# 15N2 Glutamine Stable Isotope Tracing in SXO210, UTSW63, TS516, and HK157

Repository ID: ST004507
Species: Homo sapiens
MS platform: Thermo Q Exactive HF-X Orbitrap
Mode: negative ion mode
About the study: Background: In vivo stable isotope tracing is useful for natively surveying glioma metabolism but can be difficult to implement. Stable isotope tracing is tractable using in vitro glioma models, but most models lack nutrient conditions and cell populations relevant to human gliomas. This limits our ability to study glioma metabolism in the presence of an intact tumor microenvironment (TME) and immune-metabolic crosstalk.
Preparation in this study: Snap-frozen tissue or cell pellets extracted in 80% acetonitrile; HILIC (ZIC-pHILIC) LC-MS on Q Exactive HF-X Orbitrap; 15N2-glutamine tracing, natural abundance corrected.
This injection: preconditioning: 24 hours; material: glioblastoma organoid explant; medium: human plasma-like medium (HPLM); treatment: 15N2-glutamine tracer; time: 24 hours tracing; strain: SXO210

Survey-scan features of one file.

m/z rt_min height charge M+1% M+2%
172.830 4.87 1.7e5 - - -
300.158 4.87 9.4e4 - - -
347.047 4.87 8.7e4 - - -
425.013 4.87 8.0e4 - - -
304.080 4.87 7.4e4 - - -
321.011 4.87 6.3e4 - - -
134.866 4.87 5.7e4 - - -
244.059 4.89 9.5e5 1 7 -
303.083 4.89 6.6e5 1 13 -
281.036 4.89 5.9e5 1 9 -
309.101 4.89 5.5e5 1 14 -
110.025 4.89 5.1e5 - - -
325.065 4.89 3.6e5 - - -
200.056 4.89 1.8e5 - - -
140.035 4.89 1.6e5 - - -
495.118 4.89 8.6e4 - - -
282.033 4.89 8.1e4 - - -
281.018 4.89 7.4e4 - - -
301.021 4.89 6.3e4 - - -
174.829 4.89 6.0e4 - - -
180.989 4.89 5.7e4 - - -
265.044 4.90 1.1e5 - - -
251.078 4.90 9.0e4 - - -
94.982 4.90 8.2e4 - - -
280.042 4.92 1.6e5 - - -
232.925 4.92 1.1e5 - - -
289.061 4.92 7.6e4 - - -
144.066 4.92 6.6e4 - - -
127.020 4.92 5.7e4 - - -
306.058 4.94 3.5e5 - - -
135.060 4.96 4.1e5 - - -
403.197 4.96 1.1e5 - - -
110.036 4.96 8.1e4 - - -
417.056 4.96 6.8e4 - - -
165.041 4.98 3.0e5 - - -
212.979 4.98 1.2e5 - - -
243.068 4.98 1.0e5 - - -
115.015 4.98 1.0e5 - - -
324.075 4.98 9.6e4 - - -
442.993 4.98 6.2e4 - - -
101.080 4.98 5.9e4 - - -
135.003 5.00 7.5e5 1 8 -
379.101 5.00 2.9e5 - - -
135.039 5.00 1.7e5 - - -
337.015 5.00 1.5e5 - - -
194.987 5.00 1.4e5 - - -
208.964 5.00 1.2e5 - - -
135.043 5.00 1.2e5 - - -
401.083 5.00 1.1e5 - - -
135.025 5.00 1.1e5 - - -
397.037 5.00 9.4e4 - - -
82.030 5.00 9.1e4 - - -
132.057 5.00 8.5e4 - - -
134.036 5.00 7.7e4 - - -
187.109 5.00 7.3e4 - - -
94.964 5.00 7.1e4 - - -
113.036 5.00 5.4e4 - - -
106.041 5.02 7.5e5 - - -
83.025 5.02 7.0e5 - - -
220.009 5.02 3.7e5 - - -
346.119 5.02 3.2e5 1 16 -
109.041 5.02 2.6e5 - - -
225.257 5.02 2.0e5 - - -
96.009 5.02 2.0e5 - - -
294.049 5.02 1.8e5 - - -
234.987 5.02 1.7e5 - - -
134.023 5.02 1.5e5 - - -
95.025 5.02 1.2e5 - - -
283.191 5.02 9.7e4 - - -
91.030 5.02 9.4e4 - - -
325.166 5.02 8.8e4 - - -
200.002 5.02 8.2e4 - - -
504.139 5.02 5.9e4 - - -
235.983 5.02 5.5e4 - - -
203.056 5.02 5.4e4 - - -
375.055 5.04 3.0e5 1 18 -
391.029 5.04 2.1e5 - - -
451.072 5.04 1.9e5 - - -
173.005 5.04 1.8e5 - - -
219.013 5.04 1.6e5 - - -
467.046 5.04 1.2e5 - - -
473.054 5.04 7.9e4 - - -
119.031 5.04 7.0e4 - - -
140.072 5.04 6.7e4 - - -
159.030 5.04 6.0e4 - - -
227.092 5.04 5.4e4 - - -
171.008 5.06 5.7e5 - - -
217.034 5.06 5.0e5 - - -
192.990 5.06 4.0e5 - - -
587.307 5.06 2.6e5 1 33 -
271.070 5.06 1.8e5 - - -
315.034 5.06 1.7e5 - - -
368.963 5.06 1.5e5 - - -
254.990 5.06 1.4e5 - - -
331.007 5.06 1.4e5 - - -
413.010 5.06 9.9e4 - - -
351.010 5.06 9.3e4 - - -
489.028 5.06 8.6e4 - - -
302.928 5.06 7.9e4 - - -
259.920 5.06 6.9e4 - - -
221.066 5.06 6.7e4 - - -
106.028 5.06 5.8e4 - - -
270.964 5.06 5.6e4 - - -
135.028 5.08 6.5e5 - - -
191.082 5.08 5.9e5 - - -
225.255 5.08 1.7e5 - - -
135.020 5.08 1.4e5 - - -
233.008 5.08 1.4e5 - - -
135.045 5.08 1.3e5 - - -
380.905 5.08 9.1e4 - - -
276.931 5.08 9.1e4 - - -
272.097 5.08 8.3e4 - - -
316.982 5.08 7.2e4 - - -
388.966 5.08 5.8e4 - - -
172.987 5.10 6.1e5 - - -
352.989 5.10 2.3e5 - - -
239.016 5.10 1.7e5 - - -
135.040 5.10 1.3e5 - - -
416.942 5.10 1.1e5 - - -
135.037 5.10 9.7e4 - - -
124.004 5.10 7.0e4 - - -
423.194 5.10 5.8e4 - - -
336.898 5.11 1.0e5 - - -
294.982 5.11 8.0e4 - - -
197.006 5.11 7.9e4 - - -
94.030 5.11 6.1e4 - - -
286.954 5.11 5.9e4 - - -
103.040 5.13 3.8e5 - - -
299.037 5.13 1.4e5 - - -
400.198 5.13 1.1e5 - - -
119.059 5.13 9.9e4 - - -
315.011 5.13 7.9e4 - - -
204.066 5.15 1.7e5 - - -
137.996 5.15 1.1e5 - - -
217.119 5.15 8.8e4 - - -
336.993 5.15 8.5e4 - - -
179.014 5.17 5.5e4 - - -
279.009 5.19 8.4e4 - - -
321.019 5.19 8.1e4 - - -
97.029 5.19 7.0e4 - - -
140.986 5.19 6.1e4 - - -
86.994 5.19 6.0e4 - - -
101.042 5.19 6.0e4 - - -
243.160 5.21 1.4e5 - - -
179.035 5.23 7.8e5 1 8 -
124.003 5.23 7.3e4 - - -
107.050 5.25 1.2e5 - - -
573.292 5.27 1.0e5 1 22 -
192.957 5.29 5.5e4 - - -
168.836 5.31 2.7e5 - - -
172.098 5.33 1.7e5 - - -
105.019 5.35 8.0e4 - - -
141.048 5.35 6.3e4 - - -
83.025 5.37 3.5e5 - - -
174.829 5.37 1.1e5 - - -
79.957 5.37 8.2e4 - - -
72.009 5.37 7.0e4 - - -
124.004 5.37 6.5e4 - - -
170.833 5.39 4.5e5 1 6 46
121.040 5.39 6.2e4 - - -
196.065 5.40 1.5e5 - - -
264.031 5.40 6.1e4 - - -
232.924 5.42 2.2e5 - - -
340.924 5.42 7.6e4 - - -
260.879 5.42 6.6e4 - - -
101.079 5.42 5.8e4 - - -
165.015 5.44 5.6e4 - - -
204.913 5.46 1.7e5 - - -
220.887 5.46 1.6e5 - - -
87.010 5.46 7.3e4 - - -
244.906 5.46 5.7e4 - - -
299.935 5.48 8.7e4 - - -
124.004 5.48 6.7e4 - - -
187.061 5.50 9.3e4 - - -
246.075 5.52 4.3e5 1 14 -
248.057 5.52 1.6e5 - - -
262.048 5.52 6.4e4 - - -
368.919 5.52 5.7e4 - - -
178.051 5.54 7.2e5 1 12 -
165.068 5.54 3.8e5 1 8 -
147.045 5.54 2.0e5 - - -
351.133 5.54 1.6e5 1 21 -
286.916 5.54 1.4e5 - - -
222.030 5.54 1.4e5 - - -
204.970 5.54 1.4e5 - - -
204.064 5.54 1.1e5 - - -
249.049 5.54 1.0e5 - - -
302.890 5.54 9.7e4 - - -
248.054 5.54 5.8e4 - - -
132.012 5.56 1.2e5 - - -
297.938 5.56 9.0e4 - - -
165.023 5.56 8.4e4 - - -
286.974 5.56 5.8e4 - - -
134.061 5.56 5.7e4 - - -
124.004 5.58 8.9e4 - - -
164.076 5.58 5.6e4 - - -
196.983 5.60 8.0e4 - - -
156.912 5.60 7.3e4 - - -
173.045 5.62 1.2e5 - - -
165.015 5.62 8.4e4 - - -
221.025 5.62 5.4e4 - - -
232.925 5.64 3.3e5 - - -
154.947 5.64 2.8e5 - - -
232.979 5.64 1.2e5 - - -
173.957 5.64 9.6e4 - - -
102.056 5.64 9.0e4 - - -
292.891 5.64 8.1e4 - - -
174.955 5.64 6.5e4 - - -
125.035 5.64 5.5e4 - - -
141.020 5.64 5.5e4 - - -
101.080 5.64 5.4e4 - - -
176.093 5.66 6.6e5 1 10 -
267.154 5.66 1.5e5 - - -
225.257 5.66 1.3e5 - - -
114.980 5.66 8.2e4 - - -
116.072 5.66 6.7e4 - - -
170.080 5.66 6.0e4 - - -
262.129 5.67 2.8e5 - - -
158.118 5.67 2.3e5 - - -
202.108 5.67 2.1e5 - - -
129.019 5.67 1.6e5 - - -
267.064 5.67 1.3e5 - - -
470.189 5.67 1.2e5 - - -
267.080 5.67 1.1e5 - - -
307.105 5.67 9.3e4 - - -
552.192 5.67 9.0e4 - - -
218.140 5.67 8.2e4 - - -
207.051 5.67 7.8e4 - - -
79.957 5.67 7.8e4 - - -
103.957 5.67 6.9e4 - - -
425.112 5.67 6.4e4 - - -
492.171 5.67 5.9e4 - - -
188.056 5.67 5.8e4 - - -
131.091 5.69 9.2e5 1 7 -
454.111 5.69 5.3e5 1 26 12
131.084 5.69 2.7e5 - - -
196.065 5.69 1.5e5 - - -
158.970 5.69 1.3e5 - - -
387.032 5.69 1.2e5 - - -
281.089 5.69 1.1e5 - - -
305.029 5.69 1.0e5 - - -
478.161 5.69 1.0e5 - - -
376.133 5.69 8.1e4 - - -
97.041 5.69 6.6e4 - - -
344.132 5.69 5.5e4 - - -
349.076 5.71 7.2e5 1 13 -
268.071 5.71 3.3e5 - - -
557.136 5.71 2.1e5 1 23 -
303.050 5.71 1.5e5 - - -
573.110 5.71 1.2e5 - - -
164.980 5.71 9.2e4 - - -
535.154 5.71 8.4e4 - - -
136.863 5.71 7.5e4 - - -
149.045 5.71 7.2e4 - - -
105.019 5.71 6.2e4 - - -
118.041 5.71 6.1e4 - - -
351.056 5.71 5.8e4 - - -
134.036 5.71 5.6e4 - - -
126.905 5.73 2.9e5 - - -
365.050 5.73 2.9e5 1 12 -
330.069 5.73 2.1e5 - - -
212.090 5.73 2.0e5 - - -
447.053 5.73 1.0e5 - - -
111.045 5.73 5.8e4 - - -
289.055 5.75 3.6e5 - - -
325.032 5.75 1.5e5 - - -
371.058 5.75 1.3e5 - - -
431.079 5.75 1.2e5 - - -
157.013 5.75 1.1e5 - - -
322.077 5.75 1.0e5 - - -
267.084 5.75 5.8e4 - - -
240.085 5.75 5.7e4 - - -
595.092 5.75 5.7e4 - - -
158.082 5.75 5.5e4 - - -
281.099 5.77 5.2e5 1 9 -
266.991 5.77 1.4e5 - - -
146.082 5.77 1.4e5 - - -
209.066 5.77 8.8e4 - - -
300.106 5.79 1.4e5 - - -
244.100 5.79 7.7e4 - - -
106.041 5.81 9.1e5 - - -
352.051 5.81 2.7e5 - - -
109.041 5.81 2.4e5 - - -
303.081 5.81 1.3e5 - - -
368.025 5.81 9.7e4 - - -
141.013 5.81 9.3e4 - - -
124.051 5.81 7.3e4 - - -
166.018 5.83 2.4e5 - - -
243.081 5.85 5.9e4 - - -
229.144 5.85 5.5e4 - - -
146.933 5.87 1.4e5 - - -
147.000 5.87 1.3e5 - - -
232.975 5.87 6.5e4 - - -
289.101 5.88 1.6e5 - - -
119.059 5.88 1.4e5 - - -
147.963 5.88 7.7e4 - - -
305.922 5.88 5.8e4 - - -
197.852 5.90 5.5e5 1 7 30
195.855 5.90 4.4e5 - - -
201.848 5.90 1.0e5 - - -
141.021 5.90 9.7e4 - - -
222.874 5.90 8.9e4 - - -
124.004 5.90 6.5e4 - - -
123.989 5.90 5.9e4 - - -
251.032 5.90 5.8e4 - - -
162.940 5.92 6.2e5 - - -
140.986 5.92 1.3e5 - - -
273.076 5.92 8.5e4 - - -
124.984 5.92 6.6e4 - - -
249.956 5.92 5.4e4 - - -
265.929 5.94 1.1e5 - - -
219.977 5.94 7.7e4 - - -
347.933 5.94 6.8e4 - - -
215.065 5.96 1.1e5 - - -
141.012 5.96 9.1e4 - - -
159.965 5.96 7.2e4 - - -
146.962 5.96 6.7e4 - - -
156.963 5.98 1.7e5 - - -
213.012 5.98 6.5e4 - - -
146.968 6.00 2.2e5 - - -
119.947 6.00 1.2e5 - - -
124.004 6.00 7.1e4 - - -
115.040 6.02 7.3e5 - - -
143.991 6.02 4.9e5 - - -
181.050 6.02 1.9e5 - - -
127.003 6.02 8.4e4 - - -
196.028 6.02 6.4e4 - - -
174.992 6.04 5.7e5 - - -
103.040 6.04 2.2e5 - - -
101.981 6.06 1.5e5 - - -
242.078 6.08 4.4e5 - - -
243.075 6.08 2.0e5 1 15 -
119.037 6.08 9.4e4 - - -
119.032 6.08 7.9e4 - - -
83.025 6.10 1.6e5 - - -
142.051 6.10 1.4e5 - - -
134.866 6.10 7.9e4 - - -
105.020 6.12 2.1e5 - - -
400.925 6.12 6.5e4 - - -
118.969 6.12 6.3e4 - - -
426.961 6.12 5.5e4 - - -
90.028 6.14 7.2e5 - - -
116.050 6.14 8.2e4 - - -
124.004 6.14 8.2e4 - - -
246.981 6.16 2.5e5 - - -
119.011 6.16 1.6e5 - - -
130.051 6.16 1.5e5 - - -
142.996 6.16 1.4e5 - - -
285.086 6.16 1.1e5 - - -
384.951 6.16 7.5e4 - - -
242.176 6.16 6.5e4 - - -
244.965 6.18 3.9e5 - - -
220.887 6.18 1.6e5 - - -
92.975 6.18 1.3e5 - - -
161.045 6.18 8.3e4 - - -
230.047 6.19 2.1e5 - - -
141.019 6.19 1.6e5 - - -
211.008 6.19 1.6e5 - - -
186.994 6.21 1.1e6 - - -
148.044 6.21 8.1e5 - - -
89.017 6.21 7.8e5 - - -
106.041 6.21 5.3e5 - - -
221.012 6.21 4.1e5 - - -
187.035 6.21 3.5e5 - - -
174.002 6.21 2.5e5 - - -
187.021 6.21 2.2e5 - - -
187.056 6.21 2.2e5 - - -
84.991 6.21 1.7e5 - - -
187.052 6.21 1.6e5 - - -
238.994 6.21 1.6e5 - - -
172.018 6.21 1.4e5 - - -
300.112 6.21 7.8e4 - - -
269.979 6.21 7.7e4 - - -
89.020 6.23 1.1e6 - - -
89.030 6.23 9.2e5 1 14 15
89.018 6.23 6.6e5 - - -
201.038 6.23 5.2e5 - - -
179.056 6.23 4.8e5 - - -
288.986 6.23 3.9e5 - - -
270.975 6.23 3.6e5 - - -
262.955 6.23 3.4e5 - - -
71.014 6.23 2.6e5 - - -
225.258 6.23 2.5e5 - - -
225.254 6.23 2.5e5 - - -
129.017 6.23 2.4e5 - - -
133.031 6.23 2.1e5 - - -
179.955 6.23 1.8e5 - - -
381.009 6.23 1.5e5 - - -
203.023 6.23 1.4e5 - - -
88.679 6.23 1.1e5 - - -
286.974 6.23 1.1e5 - - -
210.959 6.23 9.4e4 - - -
231.036 6.23 8.2e4 - - -
136.863 6.23 7.9e4 - - -
77.878 6.23 7.3e4 - - -
77.867 6.23 7.0e4 - - -
247.013 6.25 5.5e5 - - -
225.255 6.25 5.1e5 - - -
114.024 6.25 4.5e5 - - -
220.944 6.25 2.9e5 - - -
